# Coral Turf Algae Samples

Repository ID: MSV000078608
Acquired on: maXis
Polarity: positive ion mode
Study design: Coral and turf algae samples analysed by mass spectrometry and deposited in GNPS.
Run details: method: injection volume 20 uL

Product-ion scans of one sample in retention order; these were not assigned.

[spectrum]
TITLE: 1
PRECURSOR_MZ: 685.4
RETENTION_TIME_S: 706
m/z,intensidad
685.6,4
685.5,9
685.4,100
685.2,4
683.6,11
683.6,7
683.4,43
683.4,5
683.3,5
682.4,6
680.1,6
676.8,5
655.5,5
650.9,6
619.5,7
619.0,5
568.0,6
553.9,7
501.2,6
480.2,6
448.9,5
358.6,6
312.3,7
311.8,5
298.3,6
227.0,4
226.9,6
149.0,5
67.6,5

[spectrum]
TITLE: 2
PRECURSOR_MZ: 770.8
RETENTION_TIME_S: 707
m/z,intensidad
771.0,6
768.9,7
768.4,9
767.6,6
704.1,6
702.9,20
634.9,34
567.9,8
566.9,36
564.4,6
552.3,7
499.9,12
498.9,46
488.9,6
439.3,6
431.9,7
430.9,58
421.2,6
363.9,7
362.9,32
352.9,6
298.9,7
293.2,6
284.9,6
270.5,6
269.0,6
235.0,6
229.0,10
228.0,12
227.0,100
216.9,7
192.7,7
177.0,6
159.0,43
153.1,6
128.7,6

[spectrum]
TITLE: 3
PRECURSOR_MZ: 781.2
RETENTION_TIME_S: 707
m/z,intensidad
781.2,100
779.5,17
779.4,5
779.1,11
777.6,4
766.9,5
739.5,5
712.0,5
711.1,6
645.5,5
645.1,5
634.9,6
583.9,4
582.9,6
574.8,5
526.4,5
447.9,7
430.9,12
404.9,5
374.1,6
371.2,4
371.1,3
362.9,6
357.1,6
331.2,6
325.0,5
311.9,6
301.2,6
265.2,7
242.9,7
227.0,17
218.9,5
201.0,6
185.0,6

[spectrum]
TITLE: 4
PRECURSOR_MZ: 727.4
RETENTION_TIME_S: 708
m/z,intensidad
727.6,6
727.5,38
725.7,8
725.6,9
724.7,5
724.0,6
723.6,6
688.4,4
687.6,9
687.4,9
686.7,4
686.4,46
685.4,100
660.8,6
566.9,7
566.9,11
489.3,8
484.9,7
430.9,7
425.1,8
391.9,8
352.9,8
341.1,7
257.0,8
227.0,28
201.0,9
159.0,7
151.0,8

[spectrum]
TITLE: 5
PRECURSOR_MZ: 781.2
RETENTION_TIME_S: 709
m/z,intensidad
781.5,4
781.3,3
781.2,100
781.0,2
780.9,3
779.5,5
779.4,2
779.2,4
779.1,8
777.5,3
755.4,2
751.3,3
718.8,2
711.4,3
685.4,4
681.0,3
655.1,3
634.9,2
622.3,2
601.9,2
525.9,3
515.9,3
507.1,3
498.9,3
484.2,2
447.9,2
388.2,2
380.9,3
362.9,5
355.1,4
310.9,3
294.9,2
271.0,2
239.9,2
227.0,9
159.0,6

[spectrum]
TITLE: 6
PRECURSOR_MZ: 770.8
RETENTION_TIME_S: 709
m/z,intensidad
767.5,5
739.5,5
703.6,4
702.9,9
662.8,5
635.9,9
635.0,5
634.9,18
566.9,30
501.0,6
498.9,35
486.0,6
431.9,5
431.0,5
430.9,24
430.4,4
362.9,22
347.6,5
312.1,6
294.9,5
293.0,4
277.2,6
269.0,5
229.0,5
228.4,6
228.0,5
227.0,100
225.0,5
176.2,5
174.1,5
160.5,5
160.0,5
159.0,18
97.6,6
91.0,5
82.8,5

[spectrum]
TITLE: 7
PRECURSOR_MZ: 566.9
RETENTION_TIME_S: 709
m/z,intensidad
566.9,11
566.7,10
564.5,5
564.4,11
564.4,9
563.4,10
535.4,9
521.4,6
498.9,12
497.4,7
497.4,8
433.3,6
431.9,12
430.9,62
373.3,10
371.2,8
364.9,6
363.0,6
362.9,91
301.2,9
295.1,7
294.9,10
283.3,7
267.3,7
243.9,7
228.0,6
227.0,10
227.0,100
193.1,7
186.1,7
159.0,49
91.0,15

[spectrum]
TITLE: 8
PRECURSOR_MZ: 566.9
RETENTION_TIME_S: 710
m/z,intensidad
566.9,10
564.7,7
564.5,11
564.4,9
564.3,12
563.5,15
563.4,10
548.5,8
533.8,8
532.9,7
532.4,10
530.8,7
527.8,7
498.9,12
497.4,12
478.8,8
478.1,8
431.9,28
430.9,63
429.9,7
364.9,12
363.9,13
362.9,81
301.2,10
295.9,8
294.9,52
264.9,8
243.9,7
227.0,100
218.9,7
161.0,9
159.0,58
139.6,8
91.0,7
55.9,9
53.9,10

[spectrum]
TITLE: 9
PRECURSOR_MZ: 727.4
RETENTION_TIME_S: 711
m/z,intensidad
727.5,16
725.4,4
723.5,4
723.1,3
692.3,3
688.4,6
687.4,15
686.4,51
685.4,100
682.9,4
664.8,4
661.4,4
659.4,4
642.4,4
624.9,5
600.9,4
556.9,3
548.5,4
540.4,5
522.9,5
452.9,3
430.9,10
420.9,3
397.2,4
393.3,5
387.9,4
363.0,4
352.9,4
338.9,3
253.0,3
229.0,4
228.0,4
227.0,7
201.0,3
197.0,6
159.0,12

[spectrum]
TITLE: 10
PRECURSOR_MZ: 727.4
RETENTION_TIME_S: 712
m/z,intensidad
727.6,4
727.5,20
725.4,3
725.3,7
724.5,4
705.5,4
704.4,4
703.9,4
703.5,3
689.8,3
688.4,4
687.8,4
687.4,16
686.4,45
685.4,100
685.1,4
678.7,4
659.3,3
651.8,4
641.1,4
610.9,3
595.0,3
594.2,4
591.6,3
579.1,3
488.8,4
420.9,4
395.3,4
388.8,4
263.9,4
242.9,4
226.9,9
216.9,3
207.1,5
169.2,3
85.6,4

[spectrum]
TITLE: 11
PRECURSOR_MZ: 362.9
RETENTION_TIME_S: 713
m/z,intensidad
363.2,6
363.2,6
361.2,8
360.3,7
280.9,6
265.9,8
263.1,7
227.0,100
183.2,7
160.0,6
159.0,96
157.0,8
115.9,8
93.1,6
91.0,6
47.9,9

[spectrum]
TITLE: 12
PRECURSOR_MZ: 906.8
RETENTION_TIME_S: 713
m/z,intensidad
907.1,6
838.8,8
772.9,5
771.9,5
770.9,23
704.9,6
703.9,8
703.0,5
702.9,19
662.8,5
634.9,25
589.1,5
571.4,5
566.9,13
507.1,8
498.9,11
459.9,6
447.9,5
441.3,5
437.2,7
430.9,17
363.9,5
362.9,29
353.9,5
327.1,5
294.9,13
293.8,5
271.0,6
263.1,6
229.0,10
228.0,10
227.0,100
190.7,6
159.0,26
94.3,5
71.3,6

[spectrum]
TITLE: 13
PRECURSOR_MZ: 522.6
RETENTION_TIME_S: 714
m/z,intensidad
522.7,5
522.7,6
522.6,100
522.4,9
519.3,6
516.2,6
485.3,5
480.2,5
395.7,5
387.9,5
379.9,6
362.9,5
330.8,15
320.9,5
311.8,5
286.1,5
270.3,7
253.3,5
252.9,5
252.1,5

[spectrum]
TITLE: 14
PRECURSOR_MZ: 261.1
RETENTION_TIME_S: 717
m/z,intensidad
261.2,13
261.1,100
261.0,6
259.0,18
249.9,6
191.0,11
189.0,5
181.0,15
180.0,6
179.0,13
173.1,7
164.1,6
131.7,6
120.0,6
109.2,6
55.7,9

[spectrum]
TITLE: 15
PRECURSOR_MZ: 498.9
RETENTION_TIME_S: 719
m/z,intensidad
497.4,20
497.3,6
495.3,7
491.8,6
475.4,5
473.3,7
455.2,8
430.9,12
417.0,6
402.8,6
386.0,6
366.0,6
363.9,4
362.9,32
361.2,6
295.9,5
294.9,26
293.2,6
293.0,6
268.0,6
231.9,7
228.0,6
227.0,100
205.1,7
159.0,42
137.0,7
121.0,7
91.0,6
60.4,6
45.4,6

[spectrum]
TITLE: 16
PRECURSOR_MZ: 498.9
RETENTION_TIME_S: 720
m/z,intensidad
497.3,3
497.3,6
496.9,5
496.8,5
486.6,4
475.4,4
467.8,4
453.4,4
431.9,4
431.3,4
430.9,7
364.9,5
363.9,4
362.9,25
357.5,4
333.1,4
332.5,4
294.9,9
239.1,4
233.0,4
229.0,4
228.0,4
227.0,100
161.0,4
159.8,4
159.0,5
159.0,5
159.0,11
158.6,5
91.0,4

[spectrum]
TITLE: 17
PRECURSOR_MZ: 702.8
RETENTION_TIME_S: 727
m/z,intensidad
702.9,9
700.0,6
699.6,7
699.5,7
699.4,7
699.0,6
640.4,7
637.5,6
634.9,12
634.4,8
633.5,6
631.5,6
616.3,7
594.8,6
570.4,6
567.9,6
566.9,34
498.9,32
447.9,8
433.0,7
430.9,72
422.9,6
363.9,6
362.9,36
354.9,6
294.9,9
293.0,7
292.9,7
228.0,10
227.0,100
161.9,6
161.5,6
160.0,6
159.0,59
157.0,8
131.1,7

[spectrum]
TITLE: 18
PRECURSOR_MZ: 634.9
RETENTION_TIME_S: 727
m/z,intensidad
631.4,5
603.4,7
599.4,6
566.9,12
499.9,5
499.3,5
498.9,11
435.2,6
432.9,9
431.9,12
431.0,6
430.9,43
429.9,5
371.1,5
364.9,6
363.9,8
362.9,69
347.2,7
323.1,5
312.3,8
311.3,26
303.2,5
294.9,13
289.2,7
283.3,28
252.9,6
232.9,6
228.0,5
227.0,100
188.0,7
159.0,52
157.5,6
123.1,7
81.3,5
64.1,5
56.8,8

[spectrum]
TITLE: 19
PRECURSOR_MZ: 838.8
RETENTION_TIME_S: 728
m/z,intensidad
838.8,7
838.6,5
779.5,4
776.5,6
775.5,7
770.9,14
728.5,5
719.9,4
703.9,7
702.9,22
689.4,4
639.1,4
635.9,5
634.9,27
581.5,5
568.9,5
567.9,11
566.9,37
499.9,6
498.9,15
496.9,4
468.9,5
447.3,5
445.3,4
431.9,7
430.9,30
362.9,36
310.9,4
295.1,4
229.9,4
229.0,6
228.0,4
227.0,100
218.1,4
206.5,4
159.0,9

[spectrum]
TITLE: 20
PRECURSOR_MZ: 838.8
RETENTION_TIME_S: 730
m/z,intensidad
838.6,5
836.6,4
805.6,4
770.9,21
706.9,4
703.9,4
702.9,24
702.4,4
640.8,4
636.9,5
635.9,6
634.9,14
599.9,4
582.9,6
568.9,4
566.9,32
508.4,4
498.9,27
464.9,5
430.9,35
421.9,4
409.3,4
386.5,4
363.9,4
362.9,22
321.2,5
294.9,10
266.0,4
227.0,100
221.0,4
183.4,4
173.1,4
159.0,17
117.5,4
106.7,4
62.5,4

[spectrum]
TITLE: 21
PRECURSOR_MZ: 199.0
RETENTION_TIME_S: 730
m/z,intensidad
199.0,100
189.0,8
179.0,11
172.0,6
162.0,6
161.0,24
160.0,14
159.0,37
151.0,13
150.0,5
149.0,56
133.0,6
133.0,6
132.0,7
131.0,10
104.0,9
101.1,7
95.8,7
82.4,7
75.0,6
62.7,7
45.0,6

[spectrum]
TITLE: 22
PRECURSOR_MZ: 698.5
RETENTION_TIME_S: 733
m/z,intensidad
698.5,38
698.3,8
696.7,13
696.5,12
696.0,9
695.9,8
695.6,13
695.4,14
694.6,22
671.1,9
665.5,9
662.9,8
634.9,9
632.4,8
627.5,8
626.8,8
621.0,9
566.9,66
559.9,18
522.6,10
510.4,11
498.9,29
496.9,8
431.9,13
430.9,68
362.9,34
336.9,9
312.3,7
311.3,15
310.3,18
309.3,26
227.0,100
159.0,29
96.9,11
94.2,9
64.4,12

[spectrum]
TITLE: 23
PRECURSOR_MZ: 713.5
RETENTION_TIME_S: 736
m/z,intensidad
713.6,8
713.5,100
713.4,8
713.3,9
711.5,19
711.5,8
710.0,9
702.9,9
697.5,8
696.6,10
668.1,10
665.4,9
648.5,8
647.4,8
645.6,13
641.5,13
634.9,9
609.9,12
604.5,9
602.5,13
601.5,11
522.9,8
464.2,11
461.3,9
459.2,10
444.9,9
430.9,11
251.1,8
247.2,8
227.0,28
187.0,8
181.0,8
181.0,8
179.0,16
173.2,11
131.0,8

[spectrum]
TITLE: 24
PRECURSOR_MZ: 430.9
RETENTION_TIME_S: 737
m/z,intensidad
429.3,9
428.4,4
428.2,4
401.4,4
365.0,4
362.9,5
296.9,4
294.9,4
229.0,5
228.0,3
227.1,5
227.0,100
205.0,5
182.0,5
174.7,4
159.0,17
136.3,4
130.0,4
91.0,10
64.7,4

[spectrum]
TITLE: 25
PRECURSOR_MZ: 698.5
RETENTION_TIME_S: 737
m/z,intensidad
698.6,7
698.5,20
696.7,5
696.4,10
696.0,7
695.6,5
695.6,5
695.5,9
695.0,6
694.6,29
692.8,6
664.4,7
634.9,14
634.4,6
566.9,19
500.0,6
498.9,13
435.9,5
430.9,54
430.8,6
422.9,5
404.9,5
363.9,6
362.9,11
312.3,6
311.3,20
309.3,9
307.7,8
305.9,6
294.9,11
231.1,7
227.0,100
226.1,6
218.9,6
174.3,5
159.0,21

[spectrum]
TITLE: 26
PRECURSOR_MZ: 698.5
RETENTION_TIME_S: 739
m/z,intensidad
698.5,29
696.6,6
696.5,10
696.0,10
695.7,8
695.6,16
695.5,10
695.5,7
694.6,12
661.9,6
634.9,6
634.9,10
633.5,7
630.2,6
630.1,6
581.4,5
568.0,6
566.9,28
539.1,5
498.9,8
440.3,6
430.9,37
363.9,6
362.9,33
360.3,8
312.3,10
311.3,6
310.3,13
309.3,12
301.2,6
227.0,100
216.9,9
159.0,6
159.0,10
147.0,6
64.5,7

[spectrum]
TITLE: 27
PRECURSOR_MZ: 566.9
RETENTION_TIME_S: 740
m/z,intensidad
566.6,7
566.6,7
564.9,5
564.4,11
563.5,5
535.4,5
533.9,6
532.8,5
532.4,5
531.4,6
530.3,5
525.3,5
507.9,5
501.4,6
498.9,9
498.4,5
497.4,6
431.9,5
430.9,44
429.8,5
364.9,5
363.9,7
362.9,86
299.2,5
294.9,24
243.9,5
235.2,5
230.0,5
229.0,5
228.0,9
227.0,5
227.0,100
226.8,7
161.0,5
159.0,32
90.0,5

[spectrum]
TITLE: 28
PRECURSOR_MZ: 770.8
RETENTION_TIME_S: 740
m/z,intensidad
770.6,4
770.5,10
768.5,8
767.5,4
762.9,7
724.4,5
703.9,6
702.9,17
694.9,4
685.5,5
635.9,14
634.9,17
568.9,8
567.9,6
566.9,12
556.9,5
532.7,5
499.9,6
498.9,49
452.1,6
441.1,4
431.9,6
431.0,7
430.9,31
429.4,5
426.8,5
400.7,5
363.9,4
362.9,26
301.2,5
229.0,7
228.0,4
227.0,100
177.0,5
160.0,5
159.0,28

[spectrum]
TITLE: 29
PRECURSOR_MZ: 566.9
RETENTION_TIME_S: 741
m/z,intensidad
566.6,7
566.6,5
565.4,10
564.6,5
564.5,9
564.0,7
563.5,5
556.4,5
550.5,8
532.4,7
498.9,6
498.4,5
451.0,5
447.9,5
438.2,5
432.6,7
431.9,7
431.0,5
430.9,47
363.9,12
362.9,100
346.7,5
345.3,5
327.3,5
310.3,9
303.2,5
294.9,31
293.0,5
228.0,11
227.0,73
184.9,5
162.9,6
159.0,44
158.6,6
91.0,5
75.2,5

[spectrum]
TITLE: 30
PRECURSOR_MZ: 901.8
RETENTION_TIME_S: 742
m/z,intensidad
886.7,11
865.5,10
851.8,8
838.7,8
771.9,8
770.8,12
702.9,9
634.9,31
632.4,10
626.8,9
566.9,25
564.9,11
564.5,9
507.1,8
498.9,25
452.9,8
432.9,10
430.9,20
430.8,11
422.9,10
420.9,8
413.1,8
405.1,10
401.9,8
384.9,8
383.3,9
368.2,9
312.3,8
294.9,15
291.9,9
235.0,8
228.0,17
227.0,100
189.5,9
159.0,36
82.9,9

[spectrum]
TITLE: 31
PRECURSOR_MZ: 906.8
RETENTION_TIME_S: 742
m/z,intensidad
906.7,7
904.6,11
838.8,14
787.9,7
771.9,6
770.9,19
739.5,9
704.8,6
702.9,24
635.9,7
634.9,34
614.8,7
566.9,21
514.9,7
498.9,15
439.2,6
435.1,6
431.9,11
430.9,26
420.9,6
414.8,6
371.2,6
364.0,7
363.9,8
362.9,21
334.9,7
321.9,6
294.9,10
228.0,7
227.2,7
227.0,100
216.9,7
211.1,6
159.0,7
159.0,12
86.1,11

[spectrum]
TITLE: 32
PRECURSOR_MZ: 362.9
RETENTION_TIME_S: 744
m/z,intensidad
363.3,5
361.4,5
361.3,6
361.2,6
361.2,4
361.1,6
360.3,6
360.2,7
299.0,7
243.1,6
227.0,100
174.3,5
160.0,7
159.0,62
157.0,5
143.3,6
135.1,6
91.0,10
88.8,6
72.7,7
55.7,6

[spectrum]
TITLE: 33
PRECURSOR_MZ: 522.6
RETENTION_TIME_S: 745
m/z,intensidad
522.7,11
522.6,100
520.4,6
518.9,8
475.0,6
431.8,8
388.0,6
362.9,8
330.8,8
301.2,6
298.3,6
270.3,6
227.0,5
133.1,7

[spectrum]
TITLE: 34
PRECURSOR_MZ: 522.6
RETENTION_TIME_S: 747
m/z,intensidad
522.9,5
522.6,100
522.5,7
522.4,4
520.3,5
519.8,5
519.3,4
509.4,4
455.1,5
454.6,4
453.2,5
430.9,4
399.8,5
390.3,4
362.9,8
333.0,5
330.8,7
317.9,4
296.3,5
271.1,6
270.3,4
226.9,14
159.0,10
124.8,4
118.6,5
91.0,8

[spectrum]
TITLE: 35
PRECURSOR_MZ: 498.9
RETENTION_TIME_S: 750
m/z,intensidad
497.3,4
496.6,5
496.4,5
496.3,5
495.8,5
490.8,6
475.4,3
466.3,5
463.3,5
456.3,4
432.2,4
430.9,3
381.0,4
363.9,6
362.9,23
333.0,4
294.9,13
237.1,4
231.1,4
229.0,4
228.0,11
227.0,100
202.9,5
159.0,29

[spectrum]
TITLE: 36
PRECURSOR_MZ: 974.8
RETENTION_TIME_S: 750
m/z,intensidad
873.8,6
873.3,6
839.8,6
839.0,7
838.8,28
771.8,6
770.8,36
750.8,6
704.9,6
702.9,26
635.9,7
634.9,27
567.9,9
566.9,22
499.4,8
498.9,13
430.9,45
430.8,7
420.9,6
378.9,7
366.0,6
364.9,7
363.9,6
362.9,24
358.2,7
301.2,7
294.9,20
231.9,7
229.0,7
228.0,7
227.0,100
219.1,7
173.2,6
159.0,11
155.2,9
99.9,6
